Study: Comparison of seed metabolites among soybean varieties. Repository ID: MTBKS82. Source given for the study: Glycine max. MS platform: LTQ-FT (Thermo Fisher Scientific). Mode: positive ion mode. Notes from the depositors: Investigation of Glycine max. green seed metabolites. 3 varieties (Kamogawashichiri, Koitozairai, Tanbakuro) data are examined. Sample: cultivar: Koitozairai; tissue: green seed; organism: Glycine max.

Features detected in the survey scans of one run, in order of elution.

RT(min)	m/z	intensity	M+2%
22.06	188.017	1.3e3	-
22.06	1139.699	1.2e3	-
22.06	1132.740	1.2e3	-
22.06	235.186	1.2e3	-
22.06	198.185	1.2e3	-
22.06	811.378	8.3e2	-
22.06	380.013	7.9e2	-
22.06	235.190	7.3e2	-
22.10	639.129	5.1e3	-
22.10	1118.689	3.0e3	-
22.10	551.853	1.3e3	-
22.14	625.276	5.4e3	-
22.14	621.145	3.0e3	-
22.14	378.045	1.3e3	-
22.19	435.129	4.2e3	-
22.19	412.218	3.3e3	-
22.19	810.460	1.8e3	-
22.19	610.259	1.3e3	-
22.23	405.204	1.1e3	-
22.23	382.030	8.6e2	-
22.28	619.203	5.6e3	-
22.28	684.249	4.1e3	-
22.28	609.294	3.1e3	-
22.28	540.613	2.2e3	-
22.28	810.394	1.7e3	-
22.28	405.197	1.0e3	-
22.32	778.939	4.3e3	-
22.32	779.341	2.7e3	-
22.32	1139.615	1.7e3	-
22.32	304.566	1.7e3	-
22.32	1102.618	1.6e3	-
22.32	973.925	1.5e3	-
22.32	626.200	1.4e3	-
22.32	188.018	1.0e3	-
22.37	779.140	4.3e3	-
22.37	1139.544	1.5e3	-
22.41	609.132	2.7e3	-
22.41	626.188	1.5e3	-
22.41	626.147	1.4e3	-
22.41	609.183	1.1e3	-
22.41	395.197	8.1e2	-
22.45	654.240	2.9e3	-
22.45	609.267	1.9e3	-
22.45	625.290	8.6e2	-
22.50	637.213	4.7e3	-
22.50	378.016	2.3e3	-
22.50	376.019	1.7e3	-
22.54	469.354	2.5e3	-
22.59	784.954	4.9e3	-
22.59	784.753	3.3e3	-
22.59	1118.644	1.7e3	-
22.63	969.612	2.7e3	-
22.63	610.211	1.6e3	-
22.63	624.202	1.6e3	-
22.67	596.161	4.3e3	-
22.67	966.434	2.5e3	-
22.67	966.682	2.0e3	-
22.67	579.111	1.8e3	-
22.67	579.150	1.6e3	-
22.67	1101.579	1.4e3	-
22.67	378.047	1.1e3	-
22.71	775.969	2.6e3	-
22.71	376.019	2.0e3	-
22.71	1119.555	1.5e3	-
22.75	860.784	6.3e3	-
22.75	903.772	6.0e3	-
22.75	860.984	4.7e3	-
22.75	380.038	1.8e3	-
22.79	412.218	4.5e3	-
22.79	903.573	4.3e3	-
22.79	433.111	3.8e3	-
22.79	656.124	3.1e3	-
22.79	657.146	2.9e3	-
22.79	328.088	1.7e3	-
22.79	621.119	1.6e3	-
22.83	433.105	5.2e3	-
22.83	640.177	3.5e3	-
22.83	698.194	3.1e3	-
22.83	1129.713	2.9e3	-
22.83	415.097	1.5e3	-
22.83	1119.814	1.4e3	-
22.83	423.234	1.3e3	-
22.87	415.064	2.5e3	-
22.98	1054.245	4.2e3	-
22.98	536.140	4.1e3	-
23.02	266.233	2.8e3	-
23.02	518.990	2.1e3	-
23.02	626.148	2.0e3	-
23.02	173.030	1.5e3	-
23.02	520.368	1.5e3	-
23.05	259.544	5.6e3	-
23.05	259.564	5.0e3	-
23.05	609.159	4.5e3	-
23.05	591.134	4.3e3	-
23.05	173.038	4.3e3	-
23.05	379.038	4.0e3	-
23.05	1127.127	3.1e3	-
23.05	391.286	2.5e3	-
23.05	173.040	2.2e3	-
23.05	376.024	2.2e3	-
